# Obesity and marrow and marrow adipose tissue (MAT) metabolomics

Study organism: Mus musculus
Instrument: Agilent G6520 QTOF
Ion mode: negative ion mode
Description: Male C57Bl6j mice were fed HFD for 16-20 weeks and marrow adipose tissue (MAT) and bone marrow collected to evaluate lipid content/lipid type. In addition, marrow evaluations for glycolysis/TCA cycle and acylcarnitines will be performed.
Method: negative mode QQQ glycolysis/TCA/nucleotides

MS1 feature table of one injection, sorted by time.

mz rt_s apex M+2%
119.024 13 8.2e2 -
212.933 14 1.0e3 -
274.886 14 7.9e2 -
259.926 19 8.3e2 -
262.069 19 8.0e2 -
487.280 20 9.2e2 -
311.173 21 1.1e3 -
330.975 21 9.1e2 -
209.069 23 8.6e2 -
250.043 24 1.6e3 -
311.911 25 7.9e2 -
330.973 29 8.9e2 -
275.108 29 8.4e2 -
331.104 31 1.1e3 -
341.039 34 1.2e3 -
380.980 35 1.2e3 -
250.041 37 1.7e3 -
290.908 37 9.7e2 -
194.984 37 7.6e2 -
274.885 38 7.7e2 -
293.180 40 7.5e2 -
263.059 41 1.3e3 -
270.901 41 1.0e3 -
177.040 41 8.3e2 -
212.931 42 1.1e3 -
331.098 45 9.6e2 -
253.220 49 1.0e3 -
195.037 50 8.8e2 -
330.091 51 8.1e2 -
389.124 54 1.1e3 -
487.284 55 1.1e3 -
265.153 57 8.3e2 -
274.885 59 8.2e2 -
331.104 60 1.0e3 -
263.058 61 1.5e3 -
311.914 62 1.0e3 -
176.895 62 7.7e2 -
330.976 65 1.1e3 -
177.904 65 9.4e2 -
470.256 66 8.4e2 -
209.068 67 1.0e3 -
289.913 67 8.7e2 -
119.022 68 1.1e3 -
273.885 69 1.1e3 -
276.935 69 8.4e2 -
251.037 69 7.5e2 -
341.035 70 1.1e3 -
389.127 71 9.0e2 -
380.979 72 1.2e3 -
299.202 72 7.6e2 -
365.035 73 8.5e2 -
304.066 75 1.0e3 -
311.911 75 8.3e2 -
250.042 76 1.4e3 -
313.911 76 1.2e3 -
337.902 76 8.6e2 -
209.067 76 8.2e2 -
317.095 77 7.9e2 -
389.121 78 9.9e2 -
230.989 78 9.6e2 -
257.931 78 9.5e2 -
326.026 78 8.5e2 -
290.910 79 8.5e2 -
310.994 80 1.1e3 -
332.920 80 1.0e3 -
209.069 80 9.0e2 -
253.018 80 7.6e2 -
212.932 82 1.2e3 -
274.883 82 7.6e2 -
293.182 83 7.6e2 -
389.127 84 8.1e2 -
227.206 85 1.2e3 -
292.895 85 9.4e2 -
421.228 86 9.3e2 -
330.976 87 1.0e3 -
177.904 88 8.1e2 -
297.037 91 8.5e2 -
157.126 93 1.1e3 -
111.002 93 7.8e2 -
177.040 93 7.6e2 -
683.323 96 1.4e3 -
773.365 96 1.3e3 -
801.372 96 8.9e2 -
799.383 96 8.2e2 -
257.932 96 7.7e2 -
717.343 97 1.3e3 -
393.281 97 1.2e3 -
241.221 97 1.1e3 -
805.367 97 9.9e2 -
253.219 97 8.9e2 -
625.296 98 1.6e3 -
525.239 98 1.6e3 -
639.315 98 1.4e3 -
609.294 98 9.5e2 -
567.269 99 1.6e3 -
193.057 99 1.5e3 -
739.359 99 1.3e3 -
769.373 99 1.2e3 -
687.326 99 1.1e3 -
749.351 99 1.1e3 -
